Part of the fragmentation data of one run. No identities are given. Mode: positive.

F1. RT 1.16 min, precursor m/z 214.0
146.0 100
137.0 74
107.0 40
137.5 37
116.0 28
176.0 24
116.5 21
157.5 21
125.0 19
147.0 18
98.0 17
90.5 16
146.5 16
108.5 15
143.5 10
128.6 10
177.0 10
174.0 10

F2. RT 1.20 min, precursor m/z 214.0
137.0 100
146.0 68
116.0 41
98.0 35
176.0 26
107.0 21
108.5 21
147.0 20
99.5 15
146.5 15
90.5 13
138.0 12
135.1 10
61.8 8
71.7 8
138.5 8
125.0 8
125.5 8

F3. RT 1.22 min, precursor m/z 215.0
146.0 100
137.0 83
107.0 40
176.0 36
116.0 32
138.0 21
147.0 21
99.5 20
98.0 19
108.5 17
108.0 15
177.0 15
90.5 14
129.5 14
117.5 13
137.5 11
135.0 11
215.1 10

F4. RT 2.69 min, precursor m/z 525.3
525.3 100
372.7 9
321.1 8
355.0 7
387.9 7
332.9 7
330.9 7
213.0 7
302.9 7
210.0 7
372.9 7
370.5 7
492.1 7
313.0 6
332.2 6
384.4 6
471.2 6
523.2 6

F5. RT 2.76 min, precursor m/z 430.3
430.2 100
216.1 20
102.1 19
428.2 18
115.0 10
365.6 10
275.0 10
215.9 9
392.1 9
123.1 9
141.1 9
141.7 9
366.1 9
193.1 9
160.0 9
170.1 9
270.1 9
169.1 9

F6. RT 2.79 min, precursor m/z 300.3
300.3 100
275.2 14
140.1 11
247.1 11
287.5 10
133.0 9
220.0 9
263.7 9
300.1 8
172.1 8
135.1 8
263.9 7
298.1 7
216.0 7
241.0 7
203.1 7
217.0 7
232.1 7

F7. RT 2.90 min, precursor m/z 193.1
193.1 100
135.0 10
150.9 9
101.0 8
149.5 8
116.0 7
48.6 7
112.9 7
151.0 7
62.9 7
155.1 7
181.0 7
169.6 6
191.1 6
135.1 6
76.3 6
134.9 6
149.1 6

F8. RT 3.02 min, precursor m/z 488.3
488.3 100
413.3 11
470.3 8
456.4 8
161.1 8
430.6 7
278.2 7
394.2 7
414.2 7
163.1 7
239.2 7
136.1 7
277.6 7
205.1 6
235.2 6
443.2 6
486.2 6
337.1 6

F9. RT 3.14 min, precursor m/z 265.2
265.1 100
263.1 7
263.2 7
211.6 5
262.1 5
237.1 5
263.2 5
194.1 5
183.0 5
195.0 5
198.5 5
147.1 5
195.1 5
203.1 5
153.0 4
231.1 4
249.2 4
208.0 4

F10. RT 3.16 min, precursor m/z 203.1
203.1 100
163.0 17
165.1 8
130.0 6
149.1 6
106.9 6
134.1 6
137.1 6
175.0 6
201.1 5
152.0 5
99.3 5
132.0 5
203.1 5
139.0 5
153.0 5
201.2 5
156.5 5

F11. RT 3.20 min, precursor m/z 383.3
203.1 100
204.1 24
221.1 10
264.8 4
241.0 4

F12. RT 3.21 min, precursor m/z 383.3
203.1 100
221.1 16
204.1 14
383.2 6
159.0 5
51.9 5
74.6 5
316.6 5
325.2 5
346.2 4
301.6 4
383.3 4

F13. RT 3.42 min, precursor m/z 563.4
563.3 100
561.2 13
226.9 8
363.6 8
299.9 8
381.1 7
519.6 7
330.5 7
528.5 7
419.2 7
439.9 7
498.5 7
251.1 6
389.9 6
437.0 6
273.1 6
396.2 6
524.8 6

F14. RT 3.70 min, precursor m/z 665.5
665.4 100
347.2 8
228.0 7
343.2 7
662.9 7
361.2 7
438.2 7
452.9 7
607.4 7
440.2 6
465.2 6
475.8 6
603.9 6
309.1 6
587.4 6
367.8 6
175.1 6
449.1 6

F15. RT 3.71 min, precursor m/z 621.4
621.4 100
233.1 4
621.3 4
455.0 4
128.1 4
193.4 4
303.9 4
265.8 4
437.2 4
488.8 4
548.3 4
615.1 4
351.9 3
463.3 3
484.9 3
151.1 3
155.4 3
215.1 3

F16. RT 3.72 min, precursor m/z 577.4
577.4 100
419.2 3
240.2 3
297.1 3
437.8 3
437.2 3
517.0 3
214.9 3
385.0 3
173.1 3
319.9 3
235.1 3
292.2 3
400.2 3
519.5 3
263.1 2
461.3 2
510.9 2

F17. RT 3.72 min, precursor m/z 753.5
753.5 100
437.2 13
610.0 11
243.9 9
722.4 9
159.0 9
377.0 8
438.2 8
601.9 8
137.1 8
550.8 7
753.4 7
385.2 7
538.8 7
524.8 7
711.2 7
566.8 7
291.2 6

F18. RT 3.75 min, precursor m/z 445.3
445.3 100
180.0 8
243.1 8
365.9 8
246.5 8
445.4 7
287.1 7
156.0 7
331.2 7
165.1 7
140.1 7
186.9 7
255.1 7
445.0 7
299.2 6
401.1 6
246.1 6
440.1 6

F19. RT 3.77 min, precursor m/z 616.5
185.2 100
616.4 78
133.1 45
573.2 45
600.4 45
437.2 43
439.2 43
553.0 39
345.2 36
545.1 35
217.1 34
451.0 33
463.3 33
186.2 32
199.1 32
520.5 32
106.6 31
438.2 31

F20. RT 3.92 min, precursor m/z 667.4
345.2 100
346.2 24
665.4 22
348.2 7
437.2 5
150.1 4
191.1 4
592.3 4
667.3 4
447.1 4
565.9 4
151.1 4
343.3 4

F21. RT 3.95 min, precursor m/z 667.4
345.2 100
346.2 39
665.4 12
437.2 7
149.1 5
562.8 5
198.3 5
225.0 5
195.1 5
344.2 5
419.2 5
185.2 5
455.3 5
501.0 4
667.4 4
577.3 4

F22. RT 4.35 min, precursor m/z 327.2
327.2 100
137.9 11
303.3 10
176.6 10
289.1 9
292.6 8
141.1 8
248.2 8
211.1 8
285.3 8
218.1 8
221.0 8
229.9 8
315.2 7
325.2 7
101.0 7
223.9 7
277.2 7

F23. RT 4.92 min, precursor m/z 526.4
526.3 100
344.2 4
166.1 4
360.6 4
413.2 3
438.2 3
439.2 3
362.2 3
412.4 3
477.5 3
208.1 3
264.1 3
153.1 3
324.3 3
235.1 2
244.0 2
373.0 2
390.2 2

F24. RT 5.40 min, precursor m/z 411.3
411.3 100
156.0 24
240.1 19
169.0 16
281.1 15
255.1 14
371.2 11
300.9 10
225.1 10
224.1 10
316.9 10
334.2 9
314.2 9
394.3 9
275.9 9
290.9 9
270.1 9
244.8 8

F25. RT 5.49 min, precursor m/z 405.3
405.3 100
372.6 11
405.2 10
243.1 9
174.1 9
263.2 9
383.4 9
295.1 9
320.9 9
335.9 8
285.0 8
383.5 8
173.1 8
292.9 8
331.2 8
388.2 8
293.0 8
389.2 8

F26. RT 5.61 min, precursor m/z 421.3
421.2 100
321.1 10
350.9 10
345.1 9
203.2 8
299.2 8
313.2 8
402.2 8
323.2 7
282.9 7
241.1 7
273.2 7
419.2 7
137.1 6
179.1 6
288.9 6
147.0 6
147.1 6

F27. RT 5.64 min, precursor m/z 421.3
421.2 100
149.1 7
421.4 6
211.0 6
419.3 6
111.1 5
350.9 5
207.0 5
216.9 5
235.2 5
340.9 5
147.0 5
287.0 5
379.9 5
409.4 5
226.2 5
267.2 5
300.5 5

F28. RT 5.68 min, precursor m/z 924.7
922.0 100
923.0 16
790.0 9
522.3 9
276.7 8
918.7 6
247.9 6
684.8 6
421.2 6
494.9 6
670.7 6
783.2 6
698.8 6
64.2 5
452.8 5
622.5 5
340.9 5
785.8 5

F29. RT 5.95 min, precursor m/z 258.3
258.3 100
256.3 33
256.3 13
137.1 8
206.1 7
83.5 7
217.0 6
185.0 6
125.8 6
222.4 6
68.6 6
125.1 6
170.1 6
197.1 6
179.1 6
95.1 5
189.2 5
230.2 5

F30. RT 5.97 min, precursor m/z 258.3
258.3 100
256.3 50
256.3 10
178.0 6
221.1 6
242.9 6
207.2 6
189.2 6
215.8 6
252.6 6
111.4 6
167.2 5
180.0 5
252.7 5
151.1 5
170.9 5
91.1 5
111.1 5

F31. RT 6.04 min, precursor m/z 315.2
315.2 100
149.0 38
147.4 11
247.1 11
294.8 11
174.9 10
248.9 10
150.0 10
149.1 9
156.9 9
91.1 9
153.9 9
223.1 8
230.9 8
313.2 8
94.9 8
284.1 7
158.1 7

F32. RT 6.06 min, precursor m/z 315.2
315.2 100
149.0 29
279.6 6
224.1 6
171.1 6
203.0 6
236.1 6
215.1 6
181.1 6
195.0 5
214.9 5
275.3 5
105.3 5
121.0 5
180.9 5
299.1 5
135.1 5
298.6 5

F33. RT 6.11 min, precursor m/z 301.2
301.1 100
299.2 78
245.1 6
133.1 5
195.6 4
299.1 4
299.3 4
163.0 4
301.1 4
299.2 4
199.1 4
175.0 4
245.2 4
139.7 4
301.2 4
73.1 4
237.2 4
130.3 3

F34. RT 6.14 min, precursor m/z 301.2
301.1 100
299.2 19
301.1 2
301.2 2
245.1 2
276.5 2
299.2 1
243.2 1
109.5 1
257.9 1
258.3 1
286.1 1
216.9 1
155.7 1
299.2 1
145.0 1
163.1 1
215.4 1

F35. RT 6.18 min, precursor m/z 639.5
639.4 100
553.3 3
147.1 2
391.2 2
531.2 2
496.0 2
199.1 2
171.1 2
639.9 2
294.2 2
299.2 2
301.1 2
565.9 2
361.2 2
556.2 2
619.0 2
269.0 2
243.1 2

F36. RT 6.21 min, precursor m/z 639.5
639.4 100
221.9 2
235.1 2
301.2 2
192.9 2
363.2 2
485.4 2
619.8 2
639.6 1
264.1 1
310.9 1
358.7 1
436.5 1
558.9 1
226.9 1
318.8 1
496.8 1
445.3 1

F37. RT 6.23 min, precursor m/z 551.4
551.4 100
465.2 12
133.1 4
428.9 4
156.1 4
70.1 4
393.1 4
551.1 4
527.1 4
171.1 3
261.1 3
507.3 3
466.2 3
419.2 3
549.3 3
200.7 3
155.1 3
356.9 3

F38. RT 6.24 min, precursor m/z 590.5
590.4 100
573.4 82
191.1 77
208.9 55
410.9 48
287.2 46
199.1 46
247.2 46
319.6 45
456.9 45
547.3 45
173.0 44
267.2 39
448.3 39
133.1 39
302.2 39
209.1 35
335.3 35

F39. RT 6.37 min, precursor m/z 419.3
419.3 100
419.2 13
384.2 2
278.1 2
308.2 2
394.1 2
286.1 2
296.5 2
140.9 1
257.1 1
171.1 1
278.7 1
341.2 1
419.1 1
362.0 1
279.4 1
321.2 1
285.1 1

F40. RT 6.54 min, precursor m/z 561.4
561.4 100
288.9 22
283.2 13
483.2 11
241.1 9
333.4 9
220.9 8
271.1 8
181.0 7
356.9 7
422.9 7
544.7 7
301.2 7
454.9 7
477.3 7
315.2 7
159.0 6
271.3 6

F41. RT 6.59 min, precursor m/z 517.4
517.4 100
344.1 6
458.2 6
486.5 6
400.5 6
515.9 6
322.2 6
510.5 6
431.9 6
507.5 6
381.0 5
475.3 5
365.1 5
380.2 5
391.2 5
163.2 5
175.1 5
226.9 5

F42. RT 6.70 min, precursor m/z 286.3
286.3 100
284.3 7
220.9 6
189.1 5
240.0 5
224.1 5
208.0 5
232.1 4
284.3 4
262.0 4
243.2 4
232.0 4
175.5 4
211.5 4
227.2 4
164.9 4
160.9 3
187.2 3

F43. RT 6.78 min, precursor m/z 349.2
349.2 100
197.0 10
240.4 9
191.0 7
311.2 7
163.1 6
273.2 6
347.2 6
223.2 6
306.0 6
270.3 5
347.2 5
255.8 5
301.0 5
271.3 5
348.8 5
238.9 4
253.5 4

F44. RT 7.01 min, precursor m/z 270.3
270.3 100
231.5 9
155.1 7
222.5 7
157.0 7
92.9 7
160.1 7
163.1 6
229.1 6
244.9 6
159.0 6
57.4 6
105.9 6
135.1 6
163.0 6
191.1 6
84.1 6
160.0 5

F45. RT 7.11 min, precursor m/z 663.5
663.5 100
226.9 18
663.7 14
163.1 11
460.8 10
390.3 10
620.7 10
502.8 9
375.1 9
489.2 9
583.0 9
592.4 9
180.1 9
368.2 9
503.8 9
215.1 9
264.9 9
325.8 9

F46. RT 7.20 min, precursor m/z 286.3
286.3 100
284.3 22
282.6 5
282.0 4
175.0 4
220.9 4
272.6 4
150.9 4
179.1 4
210.2 4
284.3 4
141.2 4
266.2 3
73.9 3
143.1 3
240.9 3
253.1 3
267.3 3

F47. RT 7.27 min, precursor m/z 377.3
377.3 100
293.2 7
149.1 5
219.9 5
91.1 4
334.6 4
375.2 4
309.0 4
340.5 4
377.2 4
113.1 4
227.1 4
375.3 4
159.1 4
313.2 4
311.3 4
213.9 3
294.2 3

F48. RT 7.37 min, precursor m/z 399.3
399.3 100
397.3 15
262.9 10
346.4 8
352.6 8
364.2 8
370.2 7
310.1 7
339.3 7
183.0 7
367.7 7
107.1 6
332.9 6
194.9 6
286.3 6
323.3 6
396.4 6
287.1 6

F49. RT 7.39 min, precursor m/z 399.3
399.3 100
397.3 11
399.3 7
122.1 6
351.9 5
314.8 5
273.1 5
307.2 5
321.0 5
262.9 4
350.9 4
362.9 4
357.1 4
108.0 4
278.0 4
399.6 4
358.1 3
397.3 3

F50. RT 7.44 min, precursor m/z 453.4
453.3 100
379.2 15
451.3 14
385.2 10
204.9 10
430.8 9
309.2 9
396.0 9
64.9 9
409.2 8
416.3 8
265.1 8
412.2 8
214.1 8
353.1 8
430.2 8
170.0 8
313.2 7

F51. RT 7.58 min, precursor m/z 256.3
256.3 100
67.1 8
247.1 8
134.1 8
164.1 8
213.1 7
237.2 7
82.4 7
195.9 7
213.9 7
129.6 7
50.4 7
194.6 7
235.1 6
241.2 6
122.1 6
159.1 6
178.6 6

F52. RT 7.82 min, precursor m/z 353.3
353.3 100
331.3 8
133.1 6
137.7 5
332.9 5
240.1 5
323.2 5
200.9 5
313.2 5
353.1 5
305.1 5
218.9 4
279.0 4
288.9 4
333.8 4
149.1 4
205.2 4
305.2 4

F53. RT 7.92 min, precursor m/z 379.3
379.3 100
377.2 19
243.9 16
197.1 12
366.3 12
158.1 10
379.4 10
205.0 9
240.9 9
269.2 9
281.2 9
376.8 9
189.1 8
304.3 8
340.1 8
340.9 8
341.2 8
377.7 8

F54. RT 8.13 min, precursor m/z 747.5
747.5 100
709.4 20
710.4 15
392.3 12
288.9 11
227.0 10
125.0 9
595.8 9
430.9 8
718.0 8
518.2 8
692.4 8
747.3 8
343.9 7
355.0 7
407.0 7
338.9 7
472.9 7

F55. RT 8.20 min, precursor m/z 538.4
538.3 100
502.3 11
233.1 9
523.1 9
434.1 8
510.0 8
515.3 8
188.1 7
494.8 7
510.2 7
212.7 7
264.9 7
312.1 7
532.4 7
535.8 7
200.9 7
254.3 7
435.4 6

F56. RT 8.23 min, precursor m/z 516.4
516.3 100
309.3 16
514.3 11
252.9 10
191.1 10
177.1 9
235.1 9
299.2 9
373.2 8
481.7 8
221.1 8
278.1 8
514.8 8
287.2 8
300.2 8
431.3 8
87.9 8
326.9 8

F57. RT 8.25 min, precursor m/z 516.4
516.3 100
124.3 11
514.4 11
516.5 10
176.1 9
506.2 9
505.3 9
156.9 9
459.3 8
309.3 8
311.2 8
379.3 8
511.6 8
514.2 7

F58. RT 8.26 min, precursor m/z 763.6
763.5 100
424.9 11
227.0 10
352.9 8
481.0 8
761.0 7
694.8 6
288.9 6
370.3 6
763.6 6
554.3 6
628.9 6
357.9 5
693.2 5
761.4 5
416.9 5
597.4 5
327.2 5

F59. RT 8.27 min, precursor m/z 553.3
553.3 100
551.4 14
527.3 11
483.7 11
418.3 10
516.3 10
550.4 9
480.3 9
523.9 9
243.1 8
360.3 8
373.3 8
180.2 8
509.3 8
488.3 8
263.1 7
311.9 7

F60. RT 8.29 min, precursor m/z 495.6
495.6 100
495.3 84
159.0 49
226.9 37
217.1 30
495.8 29
429.3 27
140.1 24
195.1 24
492.9 24
56.9 24
266.9 24
424.9 23
340.2 23
246.9 22
381.9 21
382.2 21
493.2 21

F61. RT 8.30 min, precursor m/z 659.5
659.4 100
273.1 12
628.4 11
628.4 11
657.4 10
316.9 10
149.1 10
305.2 10
415.2 9
479.2 9
425.1 9
628.9 9
301.1 9
332.3 9
629.9 9
657.4 9
456.8 8
598.1 8

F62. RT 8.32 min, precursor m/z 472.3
472.3 100
309.3 12
431.3 7
175.1 6
163.1 6
372.2 6
469.3 6
470.8 6
331.2 6
431.2 6
437.3 6
470.4 6
472.6 6
204.0 5
337.3 5
200.9 5
428.9 5
437.2 5

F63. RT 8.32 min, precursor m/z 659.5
659.4 100
362.9 10
659.6 10
294.9 8
629.4 8
474.8 8
628.4 8
173.1 8
305.2 8
628.9 7
227.0 7
324.9 7
539.2 7
554.3 7
620.2 7
288.9 7
495.8 7
624.6 7

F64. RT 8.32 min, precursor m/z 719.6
719.5 100
361.3 11
244.9 10
151.0 10
362.9 10
390.9 9
537.2 9
716.6 9
227.0 9
629.8 9
81.1 8
518.8 8
719.4 8
251.0 7
434.2 7
159.0 7
407.2 7
299.2 7

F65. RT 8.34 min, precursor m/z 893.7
893.6 100
226.9 5
889.6 4
801.6 4
522.7 4
369.2 4
613.0 4
820.8 4
444.9 3
628.9 3
754.8 3
832.2 3
229.5 3
489.1 3
280.2 3
351.9 3
421.2 3
768.0 3

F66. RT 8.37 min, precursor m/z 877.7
877.6 100
227.0 6
362.9 5
372.9 5
833.7 5
634.6 4
243.9 4
701.8 4
877.3 4
543.7 4
655.1 4
741.9 4
330.9 4
819.3 4
576.8 3
601.9 3
217.9 3
310.3 3

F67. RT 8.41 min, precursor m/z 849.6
849.6 100
227.0 4
309.0 3
321.0 3
296.2 3
371.2 3
385.1 3
804.3 2
156.0 2
644.3 2
850.0 2
186.2 2
847.3 2
297.0 2
556.8 2
326.2 2
430.9 2
315.2 2

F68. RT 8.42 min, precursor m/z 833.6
833.6 100
227.0 5
159.0 5
492.9 5
424.9 5
737.1 4
404.9 4
588.0 4
769.2 4
824.6 4
652.6 4
691.2 4
721.8 4
301.2 4
310.3 4
50.1 3
566.9 3
296.8 3

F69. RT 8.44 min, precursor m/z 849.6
849.6 100
227.0 5
330.2 3
306.2 3
481.2 3
474.5 3
792.6 3
185.2 3
849.8 3
446.8 2
849.4 2
304.1 2
787.1 2
533.2 2
623.3 2
732.2 2
776.7 2
781.0 2

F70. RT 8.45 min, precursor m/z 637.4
637.3 100
581.2 41
393.1 31
337.0 28
469.1 17
394.1 15
239.0 14
525.2 13
582.2 12
147.1 10
470.1 10
226.9 9
633.5 8
498.9 7
526.2 7
619.1 7
239.1 7
387.1 7

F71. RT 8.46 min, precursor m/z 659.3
659.3 100
659.4 4
159.0 3
227.0 3
657.4 3
578.8 3
586.8 2
427.4 2
549.7 2
549.5 2
608.4 2
601.4 2
659.2 2
641.0 2
412.3 2
320.9 2
391.2 2
508.7 2

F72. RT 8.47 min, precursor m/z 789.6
789.5 100
515.9 5
159.0 4
227.0 4
659.3 4
786.5 4
155.1 3
660.3 3
576.1 3
198.1 3
221.0 3
536.8 3
333.2 2
654.8 2
675.3 2
374.9 2
472.8 2
475.2 2

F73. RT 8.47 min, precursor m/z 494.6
494.6 100
494.3 17
188.9 14
227.0 9
203.1 8
494.3 8
174.9 7
237.1 7
288.9 7
137.1 7
174.9 7
263.1 7
464.8 7
494.8 7
203.1 6
270.3 6
475.1 6
320.9 6

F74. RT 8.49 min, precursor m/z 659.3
659.3 100
659.4 11
621.4 5
495.3 5
655.4 5
207.1 5
479.9 5
486.9 5
645.1 5
657.4 5
264.9 5
259.4 5
656.6 5
399.2 4
528.9 4
587.8 4
588.9 4
637.7 4

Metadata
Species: Cyanobacteria
Acquired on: maXis
Preparation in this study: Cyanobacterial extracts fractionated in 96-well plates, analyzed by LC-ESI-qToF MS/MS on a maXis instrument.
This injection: method: LC-ESI-qToF MS/MS, maXis
Dataset: Cyanobacteria
Accession: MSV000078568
